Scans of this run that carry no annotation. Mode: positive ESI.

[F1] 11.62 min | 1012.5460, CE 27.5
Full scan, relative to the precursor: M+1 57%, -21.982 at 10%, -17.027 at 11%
86.097 (33), 91.948 (50), 91.955 (45), 146.982 (84), 325.786 (14), 603.534 (28), 625.520 (100), 749.514 (56), 808.583 (60), 914.226 (14)

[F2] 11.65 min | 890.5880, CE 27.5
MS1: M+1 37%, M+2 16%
86.097 (38), 91.953 (56), 146.982 (99), 184.075 (18), 377.986 (17), 603.536 (22), 625.517 (100), 749.506 (24), 808.582 (20), 812.119 (19)

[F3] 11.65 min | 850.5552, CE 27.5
86.097 (16), 91.950 (14), 91.955 (7), 146.982 (27), 162.956 (10), 184.074 (100), 185.077 (16), 577.516 (5), 599.505 (19), 723.491 (6)

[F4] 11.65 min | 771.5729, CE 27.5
86.097 (5), 146.982 (4), 184.074 (100), 185.078 (8)

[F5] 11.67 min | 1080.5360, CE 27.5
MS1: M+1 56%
86.097 (42), 91.953 (100), 146.982 (67), 193.904 (34), 271.733 (40), 276.920 (41), 510.479 (39), 625.518 (63), 681.914 (43), 808.582 (74)

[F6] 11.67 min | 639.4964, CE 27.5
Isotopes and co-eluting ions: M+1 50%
91.954 (68), 93.943 (29), 104.128 (33), 136.049 (32), 193.170 (28), 639.496 (100)

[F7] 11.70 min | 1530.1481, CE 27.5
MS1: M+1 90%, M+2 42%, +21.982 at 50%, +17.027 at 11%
125.000 (4), 184.074 (100)

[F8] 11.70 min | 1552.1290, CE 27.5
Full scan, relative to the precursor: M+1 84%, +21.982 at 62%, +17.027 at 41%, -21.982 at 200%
146.981 (58), 182.757 (18), 501.696 (20), 571.608 (23), 625.521 (100), 749.511 (44), 808.592 (57), 1076.104 (27), 1325.857 (25), 1433.959 (28)

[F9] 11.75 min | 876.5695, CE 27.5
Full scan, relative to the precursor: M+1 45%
86.097 (43), 91.951 (16), 146.982 (100), 162.957 (8), 498.234 (6), 603.539 (26), 625.519 (84), 749.517 (36), 808.587 (25), 838.844 (6)

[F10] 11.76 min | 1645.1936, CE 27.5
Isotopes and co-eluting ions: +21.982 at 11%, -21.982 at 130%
146.982 (92), 625.517 (82), 626.526 (30), 651.536 (40), 675.536 (100), 676.538 (68), 749.515 (32), 799.523 (44), 800.535 (24), 858.599 (24)

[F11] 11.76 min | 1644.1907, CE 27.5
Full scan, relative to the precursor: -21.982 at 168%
146.982 (46), 198.090 (8), 625.517 (44), 649.518 (11), 651.530 (17), 675.535 (100), 749.515 (19), 799.531 (33), 808.586 (28), 858.610 (16)

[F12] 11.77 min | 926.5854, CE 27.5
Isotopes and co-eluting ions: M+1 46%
75.059 (6), 86.097 (23), 91.950 (5), 146.982 (40), 515.253 (3), 653.553 (12), 675.534 (100), 799.528 (32), 858.601 (13)

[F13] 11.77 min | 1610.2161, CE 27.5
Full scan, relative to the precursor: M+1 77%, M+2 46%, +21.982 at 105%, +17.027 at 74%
146.982 (11), 184.074 (100), 651.538 (12), 652.538 (6), 675.533 (7), 677.598 (5), 775.531 (6), 1023.599 (4), 1046.785 (5), 1199.477 (4)

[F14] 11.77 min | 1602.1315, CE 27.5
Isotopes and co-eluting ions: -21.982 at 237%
146.982 (54), 184.074 (94), 630.550 (16), 651.537 (34), 652.539 (31), 653.549 (18), 675.534 (100), 799.533 (39), 858.604 (23), 1075.647 (19)

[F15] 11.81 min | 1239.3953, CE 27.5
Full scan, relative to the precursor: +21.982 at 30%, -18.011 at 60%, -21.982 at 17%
86.097 (54), 91.948 (52), 91.954 (58), 146.982 (100), 594.329 (15), 625.516 (24), 629.537 (19), 651.533 (51), 675.535 (66), 799.533 (21)

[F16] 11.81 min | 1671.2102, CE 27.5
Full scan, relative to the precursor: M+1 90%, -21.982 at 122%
146.982 (65), 651.535 (76), 652.538 (38), 675.534 (100), 676.538 (62), 775.527 (31), 799.527 (39), 800.530 (22), 834.601 (27), 858.603 (19)

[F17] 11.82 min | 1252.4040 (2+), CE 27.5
651.535 (100), 652.539 (35), 675.534 (84), 676.539 (26), 775.530 (61), 776.535 (19), 799.527 (36), 834.601 (61), 835.605 (25), 858.606 (33)

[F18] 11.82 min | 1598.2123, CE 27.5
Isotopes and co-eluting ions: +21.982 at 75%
184.074 (100), 185.077 (6)

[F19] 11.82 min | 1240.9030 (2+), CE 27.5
625.516 (9), 629.552 (19), 651.534 (100), 652.536 (33), 675.536 (12), 676.542 (10), 775.527 (56), 776.532 (21), 834.604 (69), 835.605 (24)

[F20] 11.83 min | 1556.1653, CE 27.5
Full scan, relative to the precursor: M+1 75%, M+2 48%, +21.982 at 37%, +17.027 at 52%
146.982 (3), 184.074 (100), 449.602 (4), 603.358 (4), 633.593 (4), 671.805 (4)

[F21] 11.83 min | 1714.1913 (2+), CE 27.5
651.535 (82), 675.539 (24), 775.528 (70), 799.525 (14), 808.573 (10), 834.601 (100), 835.611 (19), 858.605 (17), 2119.111 (14), 2699.789 (13)

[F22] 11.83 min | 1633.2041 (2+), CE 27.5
613.520 (41), 651.536 (100), 652.538 (52), 675.536 (60), 676.542 (48), 775.523 (86), 796.590 (36), 799.526 (52), 834.604 (100), 835.604 (44)

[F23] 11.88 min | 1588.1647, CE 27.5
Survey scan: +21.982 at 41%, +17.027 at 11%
184.074 (100), 185.076 (5), 576.680 (3), 813.635 (4), 1170.815 (4)

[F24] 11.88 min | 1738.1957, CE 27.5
146.982 (53), 651.538 (84), 652.540 (35), 675.533 (100), 676.540 (44), 775.535 (45), 799.525 (40), 834.608 (40), 835.612 (22), 858.606 (19)

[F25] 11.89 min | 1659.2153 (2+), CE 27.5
651.534 (100), 652.541 (45), 675.537 (66), 676.538 (25), 775.529 (87), 799.525 (42), 800.533 (34), 834.603 (85), 835.607 (44), 858.605 (54)

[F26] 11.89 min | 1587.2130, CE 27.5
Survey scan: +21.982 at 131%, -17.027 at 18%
184.074 (100), 185.077 (5), 330.945 (6), 447.274 (6), 506.822 (5), 527.773 (5), 576.045 (6), 788.271 (7), 1064.850 (6), 1512.786 (8)

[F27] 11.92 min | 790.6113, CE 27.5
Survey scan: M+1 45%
86.097 (3), 184.074 (100)

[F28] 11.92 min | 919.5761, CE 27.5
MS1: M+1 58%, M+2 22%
86.097 (36), 91.951 (50), 146.982 (95), 221.854 (9), 610.301 (12), 621.779 (11), 629.543 (19), 651.536 (100), 775.533 (48), 834.597 (41)

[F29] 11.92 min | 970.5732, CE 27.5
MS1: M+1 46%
86.097 (34), 91.952 (29), 146.982 (96), 336.000 (7), 629.546 (15), 651.533 (100), 775.527 (36), 834.593 (24)

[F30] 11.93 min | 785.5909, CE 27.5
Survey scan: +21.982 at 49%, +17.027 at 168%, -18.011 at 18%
86.097 (4), 91.951 (8), 184.074 (100), 185.078 (11)

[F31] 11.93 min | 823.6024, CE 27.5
86.097 (6), 91.953 (6), 146.982 (11), 184.074 (100), 185.078 (13), 640.535 (6)

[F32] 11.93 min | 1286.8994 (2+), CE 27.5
651.536 (100), 652.537 (30), 675.534 (50), 676.540 (32), 775.530 (37), 776.528 (30), 799.530 (27), 834.606 (69), 835.600 (37), 858.593 (32)

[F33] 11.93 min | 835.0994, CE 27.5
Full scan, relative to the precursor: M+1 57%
81.070 (3), 86.097 (32), 91.949 (4), 146.982 (100), 184.074 (9), 491.252 (5), 629.553 (16), 651.534 (53), 652.533 (7), 775.525 (7)

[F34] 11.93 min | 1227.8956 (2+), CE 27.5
500.775 (20), 625.518 (54), 651.538 (100), 652.535 (43), 676.537 (20), 775.529 (65), 808.586 (30), 833.023 (22), 834.604 (71), 835.609 (24)

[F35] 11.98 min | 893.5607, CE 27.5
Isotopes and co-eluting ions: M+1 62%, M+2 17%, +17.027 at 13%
86.097 (20), 91.953 (100), 119.068 (14), 146.982 (68), 363.366 (14), 539.607 (19), 630.549 (16), 652.534 (44), 808.582 (24), 835.601 (17)

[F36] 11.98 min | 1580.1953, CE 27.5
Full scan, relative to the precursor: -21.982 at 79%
146.982 (99), 177.763 (31), 184.074 (63), 563.543 (58), 651.534 (85), 709.523 (100), 767.561 (42), 768.587 (46), 834.597 (54), 1333.717 (46)

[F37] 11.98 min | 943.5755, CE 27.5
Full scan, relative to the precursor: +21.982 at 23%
82.080 (17), 86.097 (18), 91.951 (100), 146.982 (22), 164.033 (20), 232.242 (17), 675.532 (75), 779.615 (21), 858.608 (22)

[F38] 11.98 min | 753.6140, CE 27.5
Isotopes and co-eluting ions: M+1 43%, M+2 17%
91.948 (6), 91.953 (15), 178.818 (6), 184.074 (100)

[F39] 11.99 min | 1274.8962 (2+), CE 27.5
651.536 (95), 676.539 (36), 775.524 (96), 834.609 (100), 1215.850 (33), 1474.341 (35), 1711.938 (38), 1918.014 (40), 2038.284 (42), 2509.292 (36)

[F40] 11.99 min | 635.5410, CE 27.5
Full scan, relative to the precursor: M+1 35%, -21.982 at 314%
69.034 (62), 91.954 (100), 326.364 (58), 436.408 (59), 495.992 (66), 588.159 (65)

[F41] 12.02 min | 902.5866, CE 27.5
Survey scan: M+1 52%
86.097 (32), 91.953 (3), 146.982 (74), 491.254 (5), 629.553 (19), 651.535 (100), 775.526 (39), 834.602 (22)

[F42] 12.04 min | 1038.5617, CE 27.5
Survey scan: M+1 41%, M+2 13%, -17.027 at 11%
86.097 (23), 91.953 (60), 146.982 (55), 201.865 (14), 295.151 (13), 451.890 (14), 651.536 (100), 775.522 (53), 834.593 (58), 919.270 (16)

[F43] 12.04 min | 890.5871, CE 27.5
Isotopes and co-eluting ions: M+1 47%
80.977 (15), 86.097 (40), 91.953 (59), 125.075 (16), 146.982 (100), 625.516 (19), 639.534 (72), 750.325 (17), 763.523 (33), 822.600 (26)

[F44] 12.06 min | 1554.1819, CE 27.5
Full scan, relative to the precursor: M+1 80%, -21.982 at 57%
146.982 (100), 230.900 (52), 259.684 (43), 278.953 (45), 414.951 (49), 775.526 (67), 1008.392 (55), 1107.176 (55), 1506.371 (60), 1532.873 (67)

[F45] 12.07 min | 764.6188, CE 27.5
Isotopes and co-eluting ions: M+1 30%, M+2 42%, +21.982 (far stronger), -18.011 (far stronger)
79.088 (7), 121.918 (7), 184.074 (100), 186.080 (10), 528.270 (8)

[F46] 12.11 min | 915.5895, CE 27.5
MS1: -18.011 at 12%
86.097 (33), 91.950 (52), 146.982 (55), 184.075 (17), 361.240 (13), 663.531 (22), 664.537 (100), 713.853 (13), 788.529 (23), 847.617 (14)

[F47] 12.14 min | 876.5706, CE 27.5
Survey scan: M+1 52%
86.097 (33), 91.948 (9), 91.954 (14), 146.982 (100), 428.518 (5), 505.362 (6), 603.534 (20), 625.518 (79), 749.507 (33), 808.590 (28)

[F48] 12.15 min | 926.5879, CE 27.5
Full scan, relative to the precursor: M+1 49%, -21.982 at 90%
86.097 (18), 91.951 (24), 146.982 (36), 653.554 (10), 675.534 (100), 709.209 (7), 749.952 (7), 799.520 (30), 858.599 (15)

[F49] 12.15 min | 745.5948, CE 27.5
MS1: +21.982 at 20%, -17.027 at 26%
91.954 (14), 184.074 (100), 185.078 (9), 211.860 (4), 483.256 (5), 493.006 (5), 508.024 (5), 532.662 (4), 581.138 (4), 631.516 (5)

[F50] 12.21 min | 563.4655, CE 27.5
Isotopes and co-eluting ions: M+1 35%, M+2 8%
70.073 (6), 74.971 (5), 75.018 (5), 91.950 (18), 125.019 (6), 403.386 (7), 504.309 (8), 563.469 (100)

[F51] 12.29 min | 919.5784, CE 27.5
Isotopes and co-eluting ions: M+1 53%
85.870 (26), 86.097 (36), 91.101 (29), 91.949 (94), 99.071 (29), 146.982 (55), 223.825 (27), 651.533 (100), 747.080 (30)

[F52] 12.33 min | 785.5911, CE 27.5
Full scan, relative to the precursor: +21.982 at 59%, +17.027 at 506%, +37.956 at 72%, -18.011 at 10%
86.097 (6), 91.952 (11), 146.982 (3), 184.074 (100), 185.078 (12)

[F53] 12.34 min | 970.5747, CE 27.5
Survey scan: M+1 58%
71.984 (33), 91.948 (68), 91.954 (69), 146.983 (100), 258.004 (32), 292.843 (38), 559.975 (33), 584.791 (33), 651.531 (89), 664.957 (31)

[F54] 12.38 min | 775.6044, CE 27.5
86.097 (6), 91.954 (5), 120.967 (5), 146.983 (4), 164.009 (9), 184.074 (100), 185.078 (16), 186.079 (5), 352.063 (6), 634.526 (5)

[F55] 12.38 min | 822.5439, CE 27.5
86.097 (24), 146.982 (67), 184.074 (100), 617.552 (13), 639.534 (34), 763.527 (7), 822.551 (3)

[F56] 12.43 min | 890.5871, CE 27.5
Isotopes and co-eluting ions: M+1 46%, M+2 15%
71.059 (5), 86.097 (34), 91.950 (15), 146.982 (100), 184.074 (27), 617.551 (22), 639.433 (6), 639.534 (81), 763.527 (29), 822.602 (27)

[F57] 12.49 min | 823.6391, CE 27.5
86.097 (33), 91.953 (5), 146.982 (100), 147.986 (5), 184.074 (89), 185.078 (9), 618.556 (20), 639.532 (7), 640.538 (49), 764.531 (10)

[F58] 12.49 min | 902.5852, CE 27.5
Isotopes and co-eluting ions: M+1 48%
86.097 (26), 91.951 (6), 146.982 (48), 341.307 (8), 491.255 (4), 629.551 (13), 651.535 (100), 775.527 (30), 834.602 (20)

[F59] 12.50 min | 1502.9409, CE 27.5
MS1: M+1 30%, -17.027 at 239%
126.055 (21), 138.056 (19), 144.066 (17), 186.077 (43), 187.080 (12), 204.087 (100), 205.091 (21), 264.269 (47), 265.272 (25), 1015.131 (10)

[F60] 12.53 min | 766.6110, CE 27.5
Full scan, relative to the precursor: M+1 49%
86.097 (3), 91.953 (3), 184.074 (100)

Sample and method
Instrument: Thermo Q Exactive Orbitrap
Study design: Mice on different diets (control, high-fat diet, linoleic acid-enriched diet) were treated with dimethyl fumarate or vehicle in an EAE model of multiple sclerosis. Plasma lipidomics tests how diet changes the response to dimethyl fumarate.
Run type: pooled QC
Run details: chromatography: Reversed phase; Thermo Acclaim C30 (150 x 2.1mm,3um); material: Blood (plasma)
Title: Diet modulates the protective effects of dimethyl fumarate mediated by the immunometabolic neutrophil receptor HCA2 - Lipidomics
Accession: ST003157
